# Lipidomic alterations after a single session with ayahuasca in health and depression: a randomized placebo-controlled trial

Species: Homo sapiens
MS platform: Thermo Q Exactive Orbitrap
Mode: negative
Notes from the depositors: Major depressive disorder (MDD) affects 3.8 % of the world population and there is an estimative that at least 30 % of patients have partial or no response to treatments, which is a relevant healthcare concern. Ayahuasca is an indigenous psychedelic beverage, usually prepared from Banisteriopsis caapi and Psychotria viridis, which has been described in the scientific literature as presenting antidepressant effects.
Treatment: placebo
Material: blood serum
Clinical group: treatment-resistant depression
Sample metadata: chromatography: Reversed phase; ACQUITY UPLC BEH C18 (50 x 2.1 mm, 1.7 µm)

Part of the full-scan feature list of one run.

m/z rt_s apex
350.9477 655 3.4e5
318.0367 655 2.2e5
312.9727 655 1.8e5
358.9618 656 2.6e5
478.9858 656 2.5e5
183.0330 656 2.5e5
668.6028 656 2.3e5
287.0447 656 2.2e5
469.0292 656 4.0e5
253.2173 656 3.1e5
187.0975 656 2.8e5
361.1869 656 2.6e5
429.2494 656 2.3e5
875.5702 656 1.9e5
759.4033 657 3.7e5
760.4053 657 3.3e5
508.5180 658 4.5e5
141.0119 658 3.1e5
621.0012 658 3.1e5
419.2285 658 2.5e5
592.9214 658 2.2e5
457.9990 659 3.0e5
424.4241 659 2.6e5
116.9285 659 2.4e5
275.0263 659 2.2e5
925.8101 660 3.0e5
338.2395 660 2.6e5
563.2756 660 2.5e5
952.8282 660 2.5e5
931.5137 660 2.4e5
192.1393 660 1.9e5
213.0153 660 2.3e5
202.0293 661 3.5e5
500.9164 661 2.4e5
549.3646 662 3.5e5
227.1653 662 3.2e5
603.2514 662 3.1e5
789.7704 662 3.0e5
351.2518 662 2.5e5
453.3948 662 2.4e5
188.0352 662 2.3e5
871.6606 662 2.2e5
203.9999 662 2.2e5
297.0080 663 3.5e5
301.0106 663 2.9e5
365.2363 663 2.0e5
464.0156 663 3.1e5
125.0431 663 2.7e5
523.2560 663 2.1e5
347.1710 664 3.0e5
457.2451 664 2.6e5
503.2866 664 2.6e5
437.0268 664 2.3e5
156.0013 664 2.0e5
718.7165 665 4.5e5
834.5451 665 3.3e5
319.1763 665 2.3e5
306.0266 665 3.1e5
714.5084 665 3.0e5
475.1744 665 2.3e5
341.2230 665 2.1e5
101.0607 665 2.0e5
1003.5531 666 4.3e5
437.4362 666 4.1e5
853.5377 666 3.5e5
477.2703 666 3.4e5
461.2398 666 3.4e5
919.5677 666 3.3e5
365.1374 666 2.6e5
837.5580 666 2.3e5
298.2469 666 2.2e5
403.2336 667 3.1e5
879.5298 667 2.6e5
264.1605 667 2.5e5
192.1394 667 2.5e5
1008.5835 667 2.4e5
914.5587 668 3.8e5
776.5753 668 3.6e5
889.5118 668 3.3e5
309.1736 668 2.4e5
211.1339 668 2.7e5
419.2281 669 2.4e5
1043.5287 669 2.2e5
271.1553 669 2.1e5
952.5648 670 2.5e5
206.9945 670 2.2e5
1003.6061 670 4.5e5
183.0330 670 2.7e5
257.2122 670 2.2e5
487.2906 670 2.1e5
840.5762 671 3.4e5
433.2443 671 2.8e5
951.5621 671 2.5e5
241.1808 671 2.2e5
333.1922 671 2.2e5
385.1876 671 2.1e5
285.0262 671 1.9e5
469.0291 672 3.4e5
1007.5833 672 2.9e5
216.9176 672 2.3e5
963.5513 673 3.6e5
355.0106 673 2.4e5
125.0971 673 2.1e5
461.2762 673 1.9e5
1005.6074 673 1.9e5
875.5714 673 4.3e5
702.5959 673 3.5e5
302.9990 673 3.5e5
877.5301 673 3.5e5
962.5537 673 3.3e5
489.2705 673 3.1e5
747.5821 674 4.4e5
925.5771 674 3.9e5
873.5871 674 3.3e5
226.1449 674 3.0e5
425.3273 674 2.2e5
633.6189 674 2.1e5
102.8505 674 2.0e5
276.9587 675 3.7e5
287.1139 675 2.5e5
971.8318 675 2.4e5
492.9623 675 2.4e5
842.5923 675 3.8e5
897.6397 675 3.0e5
853.5361 675 2.6e5
453.3948 675 2.3e5
964.5501 675 2.2e5
328.8847 675 1.9e5
280.9787 676 3.9e5
457.2447 676 3.0e5
1075.5907 676 2.6e5
433.2438 676 2.4e5
487.2548 676 2.3e5
200.1736 677 3.0e5
898.6111 677 2.9e5
1113.5690 677 2.4e5
981.6027 677 2.4e5
351.2518 677 2.0e5
756.5680 678 2.8e5
297.0080 678 2.7e5
447.2712 678 2.5e5
531.3169 678 2.2e5
325.1672 678 2.0e5
479.4834 679 4.3e5
804.5151 679 3.2e5
764.5988 679 2.6e5
516.9354 679 2.5e5
276.9431 679 2.1e5
102.8509 679 1.6e5
844.8571 680 2.8e5
299.2227 680 2.7e5
457.9989 680 2.7e5
301.0107 680 2.7e5
549.5252 680 2.6e5
101.0608 680 2.4e5
224.0232 680 2.4e5
245.1394 680 2.5e5
238.9896 680 2.4e5
465.9873 680 2.0e5
214.1531 680 1.8e5
217.0134 681 4.2e5
980.6048 681 3.6e5
547.3112 681 3.4e5
977.9212 681 2.8e5
843.8533 682 4.1e5
801.5517 682 2.7e5
523.2564 682 2.6e5
149.0606 682 2.6e5
385.2596 682 2.1e5
849.6312 683 4.3e5
850.6323 683 3.8e5
749.5312 683 3.2e5
475.2913 683 2.0e5
126.9049 683 1.7e5
351.1219 683 1.7e5
540.3462 683 2.8e5
285.0262 683 2.8e5
327.2177 683 2.5e5
401.2545 683 2.2e5
217.0169 683 1.8e5
141.0242 683 1.7e5
700.6174 684 3.4e5
885.9001 684 3.3e5
676.7052 684 2.5e5
495.2251 684 2.2e5
208.0156 684 2.2e5
347.2076 684 1.9e5
521.5300 685 3.8e5
561.3266 685 3.1e5
273.0984 685 2.3e5
159.1025 685 2.3e5
445.2078 686 2.8e5
383.1432 686 3.3e5
465.9865 686 2.4e5
341.1369 686 1.9e5
108.9965 687 2.4e5
337.2052 687 2.0e5
886.9048 687 1.8e5
485.3087 688 2.4e5
443.2286 688 2.7e5
253.1076 688 2.6e5
143.0349 688 2.6e5
170.9111 688 2.5e5
441.0178 688 2.2e5
448.9965 688 2.0e5
593.2767 689 2.4e5
101.0607 689 1.9e5
927.9476 689 1.7e5
362.9818 690 4.4e5
847.6522 690 3.7e5
197.1182 690 2.2e5
337.1421 690 1.8e5
203.0926 690 1.7e5
549.5612 691 3.6e5
309.1112 691 2.2e5
209.0671 691 2.1e5
519.2410 691 2.0e5
127.0400 691 2.0e5
301.0107 691 1.9e5
110.9757 691 1.9e5
349.1421 691 2.4e5
300.0806 691 2.1e5
494.3411 691 2.1e5
476.9830 691 2.0e5
202.9969 691 2.0e5
341.2228 691 1.9e5
621.0010 692 2.9e5
427.2342 692 2.0e5
284.0304 693 3.0e5
591.3184 693 2.7e5
419.2397 693 2.3e5
487.2547 693 2.1e5
717.7492 693 4.3e5
208.0155 693 2.5e5
353.3061 693 2.3e5
282.2520 693 2.2e5
515.3223 693 2.0e5
357.1558 694 2.7e5
173.0041 694 2.5e5
670.5741 694 2.5e5
409.3322 694 2.2e5
467.3739 694 2.0e5
377.9665 694 1.9e5
745.7800 695 3.9e5
343.1399 695 2.6e5
477.2702 695 2.4e5
101.0608 695 2.4e5
139.0764 696 2.9e5
489.1904 696 2.5e5
337.2052 696 2.4e5
459.2237 696 2.4e5
416.9753 696 2.1e5
371.2803 696 2.0e5
241.0713 697 2.9e5
254.9487 697 2.5e5
415.2703 697 2.4e5
759.7958 698 3.3e5
133.9917 698 2.7e5
365.2359 698 2.7e5
395.3529 698 2.0e5
523.2559 698 2.6e5
427.3060 698 2.4e5
591.6080 698 2.4e5
194.9887 698 2.3e5
149.0607 698 2.1e5
323.1690 698 1.9e5
144.1111 698 1.7e5
397.1624 699 2.3e5
495.2245 699 2.3e5
461.3118 699 2.0e5
399.2750 699 1.8e5
380.1576 699 1.7e5
353.1736 699 1.7e5
338.2395 700 2.9e5
396.1463 700 2.6e5
313.2749 700 2.4e5
171.0663 700 2.3e5
433.2081 701 4.5e5
135.0451 701 1.9e5
117.0557 701 1.8e5
787.8274 701 3.4e5
801.8432 701 3.2e5
397.3319 701 3.0e5
355.1762 701 2.5e5
277.1295 701 2.1e5
245.1758 701 2.0e5
371.2438 701 2.0e5
341.3061 701 1.9e5
419.2399 701 1.8e5
289.1658 702 3.9e5
358.9618 702 3.8e5
197.1183 702 2.1e5
217.0876 702 1.6e5
475.1745 703 3.3e5
418.2154 703 2.8e5
112.0768 703 2.5e5
585.3302 703 1.7e5
447.2235 703 3.4e5
450.1978 703 3.1e5
441.0177 703 2.6e5
533.2961 703 2.0e5
206.9945 704 3.4e5
347.2073 704 2.8e5
253.1074 704 2.5e5
234.9756 704 2.2e5
433.2802 704 2.0e5
309.2049 705 3.7e5
203.0926 705 2.4e5
232.9245 705 2.0e5
217.0137 706 3.8e5
173.0818 706 3.2e5
202.0293 706 3.2e5
447.2708 706 2.4e5
465.9865 706 2.4e5
313.2021 706 2.2e5
299.1135 706 1.9e5
313.1294 706 3.7e5
313.1748 706 3.6e5
473.2387 706 3.4e5
311.1500 706 3.1e5
549.5248 706 3.1e5
353.3059 706 2.9e5
209.0670 706 2.3e5
437.1948 706 2.3e5
829.8740 706 2.2e5
337.1421 706 2.0e5
371.1711 707 4.4e5
373.2230 707 3.5e5
245.1393 707 3.2e5
843.8897 707 3.0e5
431.2649 707 2.9e5
371.2801 707 2.6e5
385.2231 707 2.5e5
668.6024 707 2.5e5
377.9666 707 2.3e5
387.2388 707 2.2e5
214.1895 707 2.2e5
311.1866 707 1.9e5
141.0532 707 1.8e5
271.1916 708 3.9e5
643.5546 708 3.8e5
385.1874 708 3.5e5
311.1267 708 3.4e5
325.2007 708 3.2e5
621.0015 708 2.9e5
351.2518 708 2.8e5
208.0154 708 2.8e5
383.3167 708 2.6e5
385.2596 708 2.6e5
213.0769 708 2.5e5
469.1573 708 2.4e5
503.2490 708 2.2e5
669.2956 708 2.0e5
287.1864 708 4.3e5
253.1434 708 3.3e5
501.3068 708 3.0e5
165.0668 708 2.6e5
459.2237 708 2.5e5
517.2649 708 2.3e5
267.2330 708 2.2e5
461.3121 708 2.0e5
178.9782 708 2.0e5
457.2448 709 3.3e5
319.1397 709 2.8e5
427.2337 709 2.3e5
381.1684 710 2.5e5
429.2858 710 2.2e5
297.1704 710 2.2e5
519.1489 710 2.0e5
366.2706 711 4.3e5
401.1814 711 3.2e5
296.0654 711 3.1e5
369.1917 711 2.7e5
397.2590 711 1.7e5
383.2803 711 4.1e5
178.1237 711 4.1e5
391.1974 711 3.7e5
200.1737 711 3.5e5
413.3271 711 2.6e5
432.9507 711 2.3e5
387.2754 711 2.3e5
227.1290 712 4.3e5
283.1552 712 4.2e5
457.2806 712 3.2e5
387.1660 712 3.1e5
531.3169 712 3.0e5
391.2337 712 2.4e5
523.2556 712 2.4e5
211.0586 712 2.2e5
503.2860 713 4.1e5
670.5736 713 3.2e5
311.2228 713 3.2e5
379.1975 713 3.1e5
261.1344 713 3.1e5
243.1964 713 3.1e5
227.0536 713 3.0e5
471.2594 713 2.7e5
365.2360 713 2.5e5
209.0672 713 2.3e5
101.0608 713 2.3e5
